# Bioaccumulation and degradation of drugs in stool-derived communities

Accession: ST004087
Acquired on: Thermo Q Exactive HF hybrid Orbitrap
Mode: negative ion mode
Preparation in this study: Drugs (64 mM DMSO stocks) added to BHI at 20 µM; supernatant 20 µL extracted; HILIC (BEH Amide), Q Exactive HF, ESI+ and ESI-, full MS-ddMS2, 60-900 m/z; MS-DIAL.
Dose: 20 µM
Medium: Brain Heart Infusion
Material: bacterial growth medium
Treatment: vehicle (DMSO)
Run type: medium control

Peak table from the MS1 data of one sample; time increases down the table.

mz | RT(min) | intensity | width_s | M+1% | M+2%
154.849 | 2.25 | 1.5e5 | 2 | - | -
200.067 | 2.26 | 9.3e5 | 3 | - | -
221.024 | 2.26 | 8.1e5 | 2 | - | -
328.094 | 2.26 | 7.9e5 | 2 | - | -
488.262 | 2.26 | 6.0e5 | 3 | - | -
170.056 | 2.26 | 5.3e5 | 3 | - | -
215.082 | 2.26 | 4.8e5 | 2 | - | -
373.177 | 2.26 | 4.5e5 | 2 | - | -
160.881 | 2.26 | 4.0e5 | 2 | - | -
290.104 | 2.26 | 3.9e5 | 2 | - | -
319.094 | 2.26 | 3.1e5 | 4 | - | -
172.957 | 2.26 | 2.6e5 | 3 | - | -
265.083 | 2.26 | 2.2e5 | 2 | - | -
443.288 | 2.26 | 1.6e5 | 2 | - | -
285.157 | 2.26 | 1.6e5 | 2 | - | -
193.090 | 2.26 | 1.6e5 | 2 | - | -
245.114 | 2.26 | 1.2e6 | 2 | - | -
160.804 | 2.26 | 1.0e6 | 3 | - | -
162.801 | 2.26 | 9.2e5 | 2 | - | -
217.030 | 2.26 | 8.7e5 | 5 | - | -
299.102 | 2.26 | 7.6e5 | 2 | - | -
205.839 | 2.26 | 7.2e5 | 2 | - | -
429.182 | 2.26 | 7.2e5 | 5 | - | -
334.177 | 2.26 | 6.6e5 | 3 | 15 | -
362.186 | 2.26 | 6.3e5 | 2 | - | -
231.098 | 2.26 | 6.2e5 | 4 | - | -
152.002 | 2.26 | 5.3e5 | 2 | - | -
370.154 | 2.26 | 5.0e5 | 3 | - | -
228.037 | 2.26 | 4.7e5 | 2 | - | -
247.049 | 2.26 | 4.6e5 | 2 | - | -
254.067 | 2.26 | 4.6e5 | 2 | - | -
320.102 | 2.26 | 4.4e5 | 2 | - | -
330.167 | 2.26 | 4.3e5 | 2 | - | -
167.001 | 2.26 | 4.3e5 | 2 | - | -
423.181 | 2.26 | 4.2e5 | 4 | - | -
449.181 | 2.26 | 3.8e5 | 2 | - | -
239.044 | 2.26 | 3.4e5 | 3 | - | -
164.797 | 2.26 | 3.3e5 | 2 | - | -
196.811 | 2.26 | 3.1e5 | 2 | - | -
247.076 | 2.26 | 3.0e5 | 2 | - | -
183.082 | 2.26 | 2.9e5 | 5 | - | -
212.056 | 2.26 | 2.9e5 | 3 | - | -
159.029 | 2.26 | 2.9e5 | 2 | - | -
425.192 | 2.26 | 2.8e5 | 2 | - | -
229.083 | 2.26 | 2.7e5 | 1 | - | -
415.202 | 2.26 | 2.7e5 | 4 | - | -
132.867 | 2.26 | 2.5e5 | 6 | - | -
479.265 | 2.26 | 2.2e5 | 2 | - | -
364.128 | 2.26 | 1.8e5 | 2 | - | -
195.760 | 2.26 | 1.8e5 | 2 | - | -
146.045 | 2.26 | 1.8e5 | 4 | - | -
231.044 | 2.26 | 1.8e5 | 4 | - | -
364.184 | 2.26 | 1.6e5 | 2 | - | -
175.024 | 2.26 | 1.5e5 | 3 | - | -
451.179 | 2.26 | 1.5e5 | 5 | - | -
213.124 | 2.26 | 1.3e5 | 3 | - | -
369.178 | 2.27 | 1.2e6 | 2 | - | -
182.031 | 2.27 | 1.2e6 | 5 | - | -
252.057 | 2.27 | 7.8e5 | 2 | - | -
527.192 | 2.27 | 7.2e5 | 2 | - | -
300.157 | 2.27 | 5.6e5 | 2 | - | -
215.067 | 2.27 | 5.4e5 | 2 | - | -
442.231 | 2.27 | 5.3e5 | 2 | - | -
316.152 | 2.27 | 4.7e5 | 2 | - | -
407.152 | 2.27 | 4.6e5 | 2 | - | -
231.931 | 2.27 | 4.5e5 | 1 | - | -
483.246 | 2.27 | 4.3e5 | 2 | 18 | -
462.246 | 2.27 | 3.9e5 | 2 | - | -
495.206 | 2.27 | 3.8e5 | 2 | - | -
352.128 | 2.27 | 3.6e5 | 2 | - | -
386.157 | 2.27 | 3.1e5 | 2 | - | -
112.040 | 2.27 | 3.1e5 | 2 | - | -
322.118 | 2.27 | 3.0e5 | 2 | - | -
257.114 | 2.27 | 2.9e5 | 2 | - | -
228.087 | 2.27 | 2.9e5 | 2 | - | -
491.215 | 2.27 | 2.7e5 | 2 | - | -
252.112 | 2.27 | 2.5e5 | 2 | - | -
451.233 | 2.27 | 1.9e5 | 2 | - | -
245.078 | 2.27 | 1.8e5 | 2 | - | -
234.080 | 2.27 | 1.7e5 | 3 | - | -
314.209 | 2.28 | 1.1e6 | 2 | - | -
466.231 | 2.28 | 6.0e5 | 2 | - | -
457.163 | 2.28 | 4.3e5 | 2 | - | -
102.019 | 2.28 | 1.4e5 | 4 | - | -
238.004 | 2.28 | 1.0e6 | 2 | - | -
279.012 | 2.28 | 9.4e5 | 2 | - | -
407.172 | 2.28 | 7.3e5 | 1 | - | -
208.114 | 2.28 | 4.8e5 | 2 | - | -
116.050 | 2.28 | 4.4e5 | 2 | - | -
95.807 | 2.28 | 3.5e5 | 2 | - | -
332.165 | 2.28 | 3.5e5 | 2 | - | -
240.001 | 2.28 | 3.4e5 | 2 | - | -
95.809 | 2.28 | 2.8e5 | 2 | - | -
445.128 | 2.29 | 1.2e6 | 2 | - | -
467.191 | 2.29 | 1.2e6 | 2 | 20 | -
406.118 | 2.29 | 1.1e6 | 2 | - | -
184.072 | 2.29 | 7.8e5 | 3 | - | -
316.140 | 2.29 | 6.3e5 | 1 | - | -
120.927 | 2.29 | 5.6e5 | 3 | - | -
551.320 | 2.29 | 5.2e5 | 4 | 29 | -
490.079 | 2.29 | 5.2e5 | 1 | - | -
165.068 | 2.29 | 5.0e5 | 2 | - | -
241.038 | 2.29 | 4.7e5 | 2 | - | -
210.077 | 2.29 | 3.9e5 | 2 | - | -
360.977 | 2.29 | 3.6e5 | 2 | - | -
196.072 | 2.29 | 2.9e5 | 4 | - | -
236.104 | 2.29 | 2.7e5 | 2 | - | -
405.927 | 2.29 | 2.6e5 | 2 | - | -
362.974 | 2.29 | 2.2e5 | 2 | - | -
163.482 | 2.29 | 2.0e5 | 2 | - | -
164.663 | 2.29 | 1.7e5 | 2 | - | -
444.938 | 2.29 | 1.5e5 | 2 | - | -
310.002 | 2.29 | 1.5e5 | 2 | - | -
397.246 | 2.30 | 7.5e5 | 5 | 22 | -
454.967 | 2.30 | 4.5e5 | 2 | - | -
288.084 | 2.30 | 4.3e5 | 3 | - | -
238.131 | 2.30 | 4.2e5 | 2 | - | -
303.167 | 2.30 | 3.4e5 | 3 | - | -
325.000 | 2.30 | 2.4e5 | 2 | - | -
543.190 | 2.30 | 2.4e5 | 2 | - | -
62.008 | 2.30 | 2.1e5 | 2 | - | -
62.009 | 2.30 | 2.0e5 | 2 | - | -
551.154 | 2.30 | 2.0e5 | 2 | - | -
312.193 | 2.30 | 1.4e5 | 3 | - | -
388.184 | 2.30 | 1.3e5 | 3 | - | -
291.146 | 2.30 | 1.4e6 | 2 | 16 | -
499.917 | 2.30 | 6.3e5 | 2 | - | -
242.078 | 2.30 | 5.0e5 | 3 | - | -
257.162 | 2.30 | 3.8e5 | 2 | - | -
417.954 | 2.30 | 3.2e5 | 2 | - | -
342.178 | 2.30 | 2.8e5 | 2 | - | -
501.916 | 2.30 | 1.9e5 | 2 | - | -
667.841 | 2.30 | 1.9e5 | 2 | - | -
384.154 | 2.30 | 1.8e5 | 3 | - | -
431.230 | 2.31 | 5.1e5 | 3 | 28 | -
337.152 | 2.31 | 4.0e5 | 2 | - | -
410.170 | 2.31 | 3.2e5 | 4 | - | -
583.879 | 2.31 | 2.6e5 | 2 | - | -
211.062 | 2.31 | 2.2e5 | 1 | - | -
288.851 | 2.31 | 2.1e5 | 4 | - | -
153.032 | 2.31 | 1.8e5 | 3 | - | -
300.135 | 2.31 | 1.4e5 | 3 | - | -
257.068 | 2.31 | 1.4e5 | 2 | - | -
245.093 | 2.31 | 1.3e5 | 2 | - | -
363.179 | 2.32 | 1.1e6 | 3 | - | -
291.099 | 2.32 | 8.3e5 | 3 | 16 | -
381.972 | 2.32 | 7.2e5 | 2 | - | -
409.184 | 2.32 | 6.5e5 | 3 | - | -
247.112 | 2.32 | 6.4e5 | 3 | - | -
632.728 | 2.32 | 6.1e5 | 2 | - | -
298.010 | 2.32 | 4.7e5 | 2 | - | -
465.933 | 2.32 | 3.6e5 | 2 | - | -
549.894 | 2.32 | 3.1e5 | 2 | - | -
214.919 | 2.32 | 3.0e5 | 3 | - | -
345.086 | 2.32 | 2.0e5 | 2 | - | -
454.776 | 2.32 | 1.9e5 | 3 | - | -
718.689 | 2.32 | 1.8e5 | 2 | - | -
131.084 | 2.32 | 1.7e5 | 3 | - | -
375.060 | 2.32 | 1.6e5 | 2 | - | -
261.124 | 2.33 | 1.2e6 | 3 | - | -
548.767 | 2.33 | 1.1e6 | 3 | - | -
299.138 | 2.33 | 7.5e5 | 3 | - | -
466.803 | 2.33 | 5.4e5 | 3 | - | -
425.205 | 2.33 | 5.1e5 | 3 | - | -
550.765 | 2.33 | 3.9e5 | 3 | - | -
634.727 | 2.33 | 3.0e5 | 3 | - | -
716.690 | 2.33 | 2.9e5 | 2 | - | -
370.815 | 2.33 | 2.5e5 | 4 | - | -
633.856 | 2.33 | 2.3e5 | 2 | - | -
176.092 | 2.33 | 2.2e5 | 3 | - | -
282.156 | 2.33 | 1.9e5 | 3 | - | -
439.220 | 2.33 | 1.9e5 | 3 | - | -
211.082 | 2.33 | 1.5e5 | 4 | - | -
538.738 | 2.33 | 1.4e5 | 3 | - | -
197.066 | 2.33 | 8.9e5 | 3 | - | -
243.062 | 2.33 | 6.3e5 | 3 | - | -
200.067 | 2.33 | 5.4e5 | 2 | - | -
429.218 | 2.33 | 4.5e5 | 4 | 18 | -
170.057 | 2.33 | 3.4e5 | 3 | - | -
224.115 | 2.33 | 3.0e5 | 2 | - | -
468.148 | 2.33 | 2.1e5 | 3 | - | -
372.812 | 2.33 | 2.0e5 | 4 | - | -
293.151 | 2.34 | 6.7e5 | 4 | 21 | -
332.165 | 2.34 | 4.6e5 | 3 | 16 | -
196.947 | 2.34 | 2.3e5 | 5 | - | -
243.171 | 2.34 | 1.4e5 | 5 | - | -
311.102 | 2.35 | 1.1e6 | 3 | 13 | 7
318.158 | 2.35 | 9.8e5 | 2 | - | -
310.151 | 2.35 | 7.1e5 | 2 | - | -
364.163 | 2.35 | 3.5e5 | 2 | - | -
333.178 | 2.35 | 6.1e5 | 2 | - | -
287.173 | 2.35 | 4.8e5 | 2 | - | -
237.099 | 2.35 | 3.2e5 | 2 | - | -
389.194 | 2.35 | 2.0e5 | 3 | - | -
395.063 | 2.35 | 1.8e5 | 3 | - | -
498.203 | 2.35 | 1.4e5 | 2 | - | -
344.219 | 2.36 | 1.4e6 | 5 | 17 | -
210.125 | 2.36 | 5.4e5 | 2 | - | -
185.045 | 2.36 | 4.3e5 | 2 | - | -
264.028 | 2.36 | 1.3e5 | 2 | - | -
360.131 | 2.37 | 6.9e5 | 2 | - | -
210.088 | 2.37 | 5.9e5 | 2 | - | -
357.215 | 2.37 | 5.1e5 | 3 | 15 | -
364.188 | 2.37 | 4.8e5 | 3 | - | -
491.194 | 2.37 | 3.2e5 | 4 | - | -
362.176 | 2.37 | 2.7e5 | 3 | - | -
263.117 | 2.37 | 2.5e5 | 1 | - | -
228.137 | 2.37 | 2.3e5 | 3 | - | -
279.099 | 2.37 | 2.2e5 | 2 | - | -
274.022 | 2.37 | 2.0e5 | 3 | - | -
232.119 | 2.37 | 1.9e5 | 3 | - | -
424.122 | 2.37 | 1.8e5 | 3 | - | -
218.103 | 2.37 | 1.5e5 | 2 | - | -
323.149 | 2.37 | 1.5e5 | 2 | - | -
172.097 | 2.37 | 1.4e5 | 4 | - | -
113.024 | 2.38 | 1.1e6 | 3 | 9 | -
527.248 | 2.38 | 1.0e6 | 2 | 26 | -
229.083 | 2.38 | 7.7e5 | 2 | - | -
265.989 | 2.38 | 7.2e5 | 2 | - | -
143.034 | 2.38 | 6.2e5 | 3 | - | -
336.170 | 2.38 | 4.9e5 | 2 | - | -
201.088 | 2.38 | 4.8e5 | 2 | - | -
406.105 | 2.38 | 4.7e5 | 3 | - | -
480.257 | 2.38 | 4.7e5 | 3 | 27 | -
361.107 | 2.38 | 4.5e5 | 3 | - | -
360.099 | 2.38 | 4.4e5 | 2 | - | -
448.231 | 2.38 | 4.4e5 | 3 | 20 | -
401.241 | 2.38 | 4.3e5 | 2 | - | -
61.987 | 2.38 | 4.2e5 | 3 | - | -
377.193 | 2.38 | 3.9e5 | 3 | - | -
172.061 | 2.38 | 3.5e5 | 2 | - | -
272.125 | 2.38 | 3.5e5 | 3 | - | -
334.178 | 2.38 | 3.2e5 | 2 | - | -
284.071 | 2.38 | 3.0e5 | 2 | - | -
267.986 | 2.38 | 2.9e5 | 2 | - | -
352.165 | 2.38 | 2.8e5 | 2 | - | -
94.994 | 2.38 | 2.5e5 | 3 | - | -
389.182 | 2.38 | 2.5e5 | 1 | - | -
240.099 | 2.38 | 2.5e5 | 2 | - | -
149.045 | 2.38 | 2.4e5 | 3 | - | -
194.012 | 2.38 | 2.3e5 | 2 | - | -
242.052 | 2.38 | 2.3e5 | 2 | - | -
399.189 | 2.38 | 2.2e5 | 3 | - | -
385.246 | 2.38 | 2.2e5 | 2 | - | -
231.098 | 2.38 | 2.1e5 | 3 | - | -
454.267 | 2.38 | 2.1e5 | 3 | - | -
180.899 | 2.38 | 1.7e5 | 3 | - | -
317.021 | 2.38 | 1.6e5 | 2 | - | -
183.041 | 2.38 | 1.5e5 | 2 | - | -
231.992 | 2.38 | 1.5e5 | 2 | - | -
362.136 | 2.38 | 1.5e5 | 3 | - | -
289.141 | 2.38 | 1.4e5 | 2 | - | -
94.980 | 2.38 | 1.4e5 | 3 | - | -
461.242 | 2.38 | 1.4e5 | 3 | - | -
140.985 | 2.38 | 1.4e5 | 3 | - | -
415.257 | 2.38 | 1.3e5 | 3 | - | -
477.283 | 2.38 | 1.3e5 | 2 | - | -
346.162 | 2.38 | 1.3e5 | 3 | - | -
687.421 | 2.38 | 1.3e5 | 3 | - | -
266.088 | 2.38 | 9.1e5 | 2 | - | -
545.283 | 2.38 | 7.9e5 | 3 | 26 | -
256.059 | 2.38 | 7.6e5 | 2 | - | -
254.067 | 2.38 | 7.5e5 | 2 | 14 | -
189.040 | 2.38 | 6.8e5 | 2 | - | -
366.046 | 2.38 | 5.0e5 | 2 | - | -
350.172 | 2.38 | 4.9e5 | 2 | 16 | -
354.126 | 2.38 | 4.2e5 | 2 | - | -
348.160 | 2.38 | 4.1e5 | 4 | 20 | -
501.305 | 2.38 | 3.6e5 | 2 | - | -
220.082 | 2.38 | 3.5e5 | 3 | - | -
395.167 | 2.38 | 3.5e5 | 2 | - | -
371.230 | 2.38 | 3.5e5 | 3 | - | -
275.089 | 2.38 | 3.3e5 | 2 | - | -
128.071 | 2.38 | 3.3e5 | 6 | - | -
235.072 | 2.38 | 3.3e5 | 2 | - | -
537.305 | 2.38 | 3.2e5 | 2 | 29 | -
427.256 | 2.38 | 3.1e5 | 3 | - | -
311.108 | 2.38 | 2.6e5 | 2 | - | -
258.056 | 2.38 | 2.5e5 | 2 | - | -
286.141 | 2.38 | 2.2e5 | 3 | - | -
174.077 | 2.38 | 2.1e5 | 3 | - | -
356.123 | 2.38 | 2.1e5 | 1 | - | -
615.315 | 2.38 | 2.1e5 | 2 | - | -
338.167 | 2.38 | 1.9e5 | 3 | - | -
429.272 | 2.38 | 1.9e5 | 2 | - | -
243.146 | 2.38 | 1.8e5 | 3 | - | -
334.076 | 2.38 | 1.6e5 | 3 | - | -
144.991 | 2.38 | 1.4e5 | 4 | - | -
441.272 | 2.38 | 1.3e5 | 3 | - | -
652.368 | 2.38 | 1.3e5 | 3 | - | -
174.040 | 2.39 | 1.0e6 | 5 | - | -
551.284 | 2.39 | 9.7e5 | 2 | 29 | -
296.099 | 2.39 | 9.5e5 | 3 | - | -
356.183 | 2.39 | 8.9e5 | 2 | 14 | -
279.135 | 2.39 | 7.2e5 | 3 | - | -
819.427 | 2.39 | 6.1e5 | 3 | 38 | -
364.128 | 2.39 | 5.9e5 | 3 | - | -
201.124 | 2.39 | 5.3e5 | 2 | - | -
387.150 | 2.39 | 4.2e5 | 2 | 17 | -
283.069 | 2.39 | 3.7e5 | 2 | - | -
453.236 | 2.39 | 3.6e5 | 2 | - | -
324.193 | 2.39 | 3.4e5 | 3 | - | -
313.114 | 2.39 | 3.3e5 | 9 | - | -
366.125 | 2.39 | 1.9e5 | 3 | - | -
74.024 | 2.39 | 1.8e5 | 4 | - | -
452.215 | 2.39 | 1.8e5 | 3 | - | -
413.241 | 2.39 | 1.7e5 | 3 | - | -
246.088 | 2.39 | 1.6e5 | 2 | - | -
206.057 | 2.39 | 1.4e5 | 3 | - | -
159.029 | 2.39 | 1.4e5 | 5 | - | -
188.056 | 2.40 | 9.3e5 | 5 | - | -
393.200 | 2.40 | 4.4e5 | 2 | - | -
399.164 | 2.40 | 3.9e5 | 2 | - | -
440.252 | 2.40 | 1.9e5 | 4 | - | -
534.297 | 2.40 | 4.4e5 | 2 | 25 | -
298.177 | 2.40 | 3.0e5 | 4 | - | -
525.305 | 2.40 | 2.1e5 | 3 | - | -
264.055 | 2.40 | 1.5e5 | 3 | - | -
190.928 | 2.41 | 6.8e5 | 6 | - | -
226.131 | 2.41 | 6.4e5 | 2 | - | -
633.326 | 2.41 | 4.3e5 | 4 | 36 | -
146.938 | 2.41 | 4.0e5 | 6 | - | -
514.325 | 2.41 | 2.5e5 | 2 | - | -
272.137 | 2.41 | 1.5e5 | 2 | - | -
420.236 | 2.41 | 1.5e5 | 2 | - | -
253.119 | 2.41 | 1.3e5 | 3 | - | -
573.362 | 2.42 | 1.3e6 | 2 | 25 | -
502.325 | 2.42 | 1.1e6 | 2 | 27 | -
310.078 | 2.42 | 1.1e6 | 2 | 11 | -
431.288 | 2.42 | 4.0e5 | 2 | - | -
157.061 | 2.42 | 3.6e5 | 3 | - | -
335.183 | 2.42 | 3.3e5 | 2 | - | -
417.199 | 2.42 | 3.0e5 | 2 | - | -
137.986 | 2.42 | 2.2e5 | 3 | - | -
100.003 | 2.42 | 2.0e5 | 3 | - | -
329.133 | 2.42 | 1.9e5 | 2 | - | -
71.544 | 2.42 | 1.6e5 | 2 | - | -
71.545 | 2.42 | 1.4e5 | 3 | - | -
615.338 | 2.42 | 1.3e5 | 2 | - | -
219.044 | 2.42 | 9.2e5 | 3 | - | -
728.346 | 2.42 | 8.9e5 | 2 | 39 | -
399.108 | 2.42 | 3.7e5 | 2 | - | -
447.246 | 2.42 | 2.8e5 | 2 | - | -
349.173 | 2.42 | 2.6e5 | 2 | - | -
368.120 | 2.42 | 2.5e5 | 3 | - | -
374.087 | 2.42 | 1.8e5 | 2 | - | -
251.117 | 2.42 | 1.6e5 | 2 | - | -
803.378 | 2.42 | 1.5e5 | 2 | - | -
387.225 | 2.43 | 9.8e5 | 2 | 16 | -
146.045 | 2.43 | 8.3e5 | 2 | - | -
202.072 | 2.43 | 7.8e5 | 3 | - | -
241.094 | 2.43 | 4.8e5 | 4 | - | -
241.083 | 2.43 | 4.5e5 | 3 | - | -
343.199 | 2.43 | 3.9e5 | 4 | - | -
369.178 | 2.43 | 3.5e5 | 5 | - | -
370.136 | 2.43 | 3.4e5 | 3 | - | -
201.051 | 2.43 | 3.4e5 | 3 | - | -
326.109 | 2.43 | 2.9e5 | 2 | - | -
513.304 | 2.43 | 2.8e5 | 2 | - | -
516.250 | 2.43 | 2.7e5 | 2 | 22 | -
232.083 | 2.43 | 2.2e5 | 3 | - | -
126.055 | 2.43 | 2.1e5 | 2 | - | -
185.093 | 2.43 | 2.0e5 | 3 | - | -
484.278 | 2.43 | 1.8e5 | 3 | - | -
283.945 | 2.43 | 1.8e5 | 2 | - | -
337.126 | 2.43 | 1.6e5 | 3 | - | -
369.214 | 2.43 | 1.5e5 | 6 | - | -
423.202 | 2.43 | 1.4e5 | 2 | - | -
232.005 | 2.43 | 1.4e5 | 2 | - | -
836.433 | 2.43 | 1.4e5 | 2 | - | -
293.974 | 2.44 | 9.1e5 | 3 | - | -
277.119 | 2.44 | 6.9e5 | 3 | 20 | -
301.141 | 2.44 | 6.9e5 | 3 | 13 | -
448.230 | 2.44 | 6.7e5 | 3 | 21 | -
355.163 | 2.44 | 6.7e5 | 3 | - | -
98.024 | 2.44 | 3.9e5 | 4 | - | -
397.020 | 2.44 | 3.5e5 | 2 | - | -
274.120 | 2.44 | 3.0e5 | 2 | 25 | -
273.089 | 2.44 | 2.6e5 | 2 | - | -
237.099 | 2.44 | 2.5e5 | 2 | - | -
158.045 | 2.44 | 2.5e5 | 3 | - | -
273.110 | 2.44 | 2.2e5 | 3 | - | -
272.125 | 2.44 | 1.9e5 | 3 | - | -
492.256 | 2.44 | 1.8e5 | 3 | - | -
334.978 | 2.44 | 1.8e5 | 2 | - | -
179.099 | 2.44 | 1.6e5 | 4 | - | -
301.177 | 2.44 | 1.5e5 | 3 | - | -
243.098 | 2.44 | 1.5e5 | 3 | - | -
387.061 | 2.44 | 1.4e5 | 3 | - | -
405.155 | 2.44 | 1.3e5 | 1 | - | -
242.052 | 2.45 | 8.9e5 | 4 | 10 | -
287.125 | 2.45 | 8.8e5 | 3 | 14 | -
302.136 | 2.45 | 5.8e5 | 3 | - | -
259.049 | 2.45 | 4.5e5 | 2 | - | -
176.002 | 2.45 | 4.0e5 | 4 | - | -
304.133 | 2.45 | 3.8e5 | 3 | 19 | -
191.019 | 2.45 | 3.8e5 | 3 | - | -
219.077 | 2.45 | 3.4e5 | 3 | - | -
335.074 | 2.45 | 3.4e5 | 2 | - | -
156.093 | 2.45 | 3.0e5 | 2 | - | -
